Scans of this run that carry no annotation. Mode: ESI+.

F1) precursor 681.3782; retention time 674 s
|m/z|Relative|
|:---|:---|
|74.0971|999|
|75.1004|67|
|132.0552|387|
|134.0524|221|
|183.1622|72|
|185.1585|52|
|205.1444|52|
|223.8091|71|
|241.1206|40|
|243.1176|55|
|352.1826|68|

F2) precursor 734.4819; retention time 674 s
|m/z|Relative|
|:---|:---|
|74.0971|999|
|147.1859|130|
|183.1624|507|
|184.1653|63|
|185.1592|535|

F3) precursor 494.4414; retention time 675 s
|m/z|Relative|
|:---|:---|
|57.0706|115|
|74.0970|999|
|303.3163|51|

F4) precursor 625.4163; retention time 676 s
|m/z|Relative|
|:---|:---|
|74.0970|999|
|147.1859|114|
|183.1621|260|
|185.1595|406|
|219.7891|112|

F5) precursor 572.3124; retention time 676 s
|m/z|Relative|
|:---|:---|
|74.0971|999|
|85.0034|70|
|96.0791|87|
|132.0552|500|
|134.0523|401|
|183.1619|77|
|205.1440|112|
|303.3408|58|
|310.9001|72|

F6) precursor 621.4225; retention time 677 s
|m/z|Relative|
|:---|:---|
|74.0970|999|
|147.1855|88|
|183.1623|511|
|185.1593|125|

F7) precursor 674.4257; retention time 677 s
|m/z|Relative|
|:---|:---|
|74.0970|999|
|111.0617|42|
|147.1853|78|
|153.9463|43|
|183.1622|749|
|185.1590|123|
|248.1253|48|
|303.3170|79|
|441.3068|43|
|453.1132|49|
|526.1622|46|

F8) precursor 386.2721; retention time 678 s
|m/z|Relative|
|:---|:---|
|57.0706|158|
|74.0970|999|

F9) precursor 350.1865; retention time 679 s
|m/z|Relative|
|:---|:---|
|74.0971|999|
|80.9481|119|
|96.0787|134|
|112.0000|49|
|132.0552|792|
|148.9125|48|
|217.9564|231|
|217.9820|76|
|245.0744|58|
|337.7029|56|

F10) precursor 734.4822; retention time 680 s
|m/z|Relative|
|:---|:---|
|74.0970|999|
|147.1850|125|
|183.1624|625|
|184.1661|48|
|185.1595|595|
|188.7770|45|
|303.3416|47|

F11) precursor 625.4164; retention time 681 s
|m/z|Relative|
|:---|:---|
|74.0971|999|
|147.1859|68|
|183.1625|181|
|185.1597|264|
|217.0127|88|
|217.0391|216|
|303.3283|67|

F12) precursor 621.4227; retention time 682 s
|m/z|Relative|
|:---|:---|
|74.0970|999|
|147.1855|91|
|183.1624|518|
|185.1595|129|

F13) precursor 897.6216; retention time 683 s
|m/z|Relative|
|:---|:---|
|74.0970|999|
|217.9703|116|
|217.9974|124|
|303.3205|71|
|839.8104|45|

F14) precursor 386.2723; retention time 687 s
|m/z|Relative|
|:---|:---|
|57.0705|171|
|74.0971|999|

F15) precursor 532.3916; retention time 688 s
|m/z|Relative|
|:---|:---|
|57.0707|103|
|73.9192|48|
|74.0970|999|
|80.9488|44|
|107.9021|42|
|219.7971|161|

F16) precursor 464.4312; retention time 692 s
|m/z|Relative|
|:---|:---|
|56.9237|40|
|57.0707|118|
|74.0971|999|
|217.7693|180|
|217.7954|105|
|265.8053|45|
|303.3221|46|
|357.1478|59|

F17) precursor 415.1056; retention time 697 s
|m/z|Relative|
|:---|:---|
|80.9482|265|
|81.8785|55|
|82.9455|124|
|259.8191|48|
|266.3324|50|
|357.1472|999|

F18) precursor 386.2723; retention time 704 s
|m/z|Relative|
|:---|:---|
|57.0706|163|
|74.0970|999|
|303.3211|40|

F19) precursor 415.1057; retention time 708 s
|m/z|Relative|
|:---|:---|
|80.9484|272|
|82.9454|67|
|150.9365|41|
|218.1201|81|
|218.1468|169|
|303.3370|59|
|330.0269|42|
|357.1473|999|

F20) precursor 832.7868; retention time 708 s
|m/z|Relative|
|:---|:---|
|74.0970|126|
|182.1541|569|
|214.1802|999|
|357.1464|51|
|374.4561|48|
|414.3083|49|
|465.3110|53|

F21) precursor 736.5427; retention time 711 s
|m/z|Relative|
|:---|:---|
|57.0706|127|
|74.0970|999|
|439.2029|62|
|495.2659|104|
|551.3272|52|

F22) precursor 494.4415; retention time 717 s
|m/z|Relative|
|:---|:---|
|52.9318|49|
|57.0706|92|
|74.0970|999|
|91.9178|53|
|303.3380|94|
|358.1509|256|

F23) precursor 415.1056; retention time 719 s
|m/z|Relative|
|:---|:---|
|80.9483|202|
|82.9453|49|
|177.8187|41|
|217.2197|343|
|303.3106|53|
|303.3425|55|
|357.1474|999|

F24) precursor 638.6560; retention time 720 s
|m/z|Relative|
|:---|:---|
|74.0971|396|
|156.8051|47|
|220.8126|162|
|281.2949|223|
|282.2790|968|
|299.3043|230|
|309.3258|273|
|310.3101|999|
|327.3366|212|
|565.5676|100|

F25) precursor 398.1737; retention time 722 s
|m/z|Relative|
|:---|:---|
|74.0969|97|
|184.9430|54|
|202.1623|57|
|303.3339|120|
|357.1474|999|

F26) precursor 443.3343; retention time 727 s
|m/z|Relative|
|:---|:---|
|176.9490|48|
|198.1446|53|
|198.1678|49|
|217.7661|222|
|217.7928|179|
|303.3419|85|
|385.1765|65|
|443.3350|999|

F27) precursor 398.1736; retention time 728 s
|m/z|Relative|
|:---|:---|
|74.0968|97|
|77.9822|53|
|145.9695|50|
|216.9476|497|
|223.9575|46|
|303.3329|128|
|357.1461|999|

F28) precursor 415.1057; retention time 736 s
|m/z|Relative|
|:---|:---|
|80.9484|323|
|82.9452|44|
|218.1303|230|
|303.3381|49|
|357.1470|999|

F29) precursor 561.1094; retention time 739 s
|m/z|Relative|
|:---|:---|
|74.0969|47|
|216.9318|101|
|216.9572|345|
|303.3447|63|
|357.1466|999|
|370.8079|44|
|384.1889|50|
|425.1329|101|

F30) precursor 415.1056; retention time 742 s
|m/z|Relative|
|:---|:---|
|80.9485|223|
|82.9452|75|
|219.0157|107|
|219.0410|82|
|357.1472|999|

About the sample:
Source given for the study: environmental samples
MS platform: Q Exactive
Preparation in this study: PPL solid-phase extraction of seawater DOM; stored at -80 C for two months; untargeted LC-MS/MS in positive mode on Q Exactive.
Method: LC-MS/MS positive mode, Q Exactive
Material: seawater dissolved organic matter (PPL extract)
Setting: CTD cast seawater
Dataset: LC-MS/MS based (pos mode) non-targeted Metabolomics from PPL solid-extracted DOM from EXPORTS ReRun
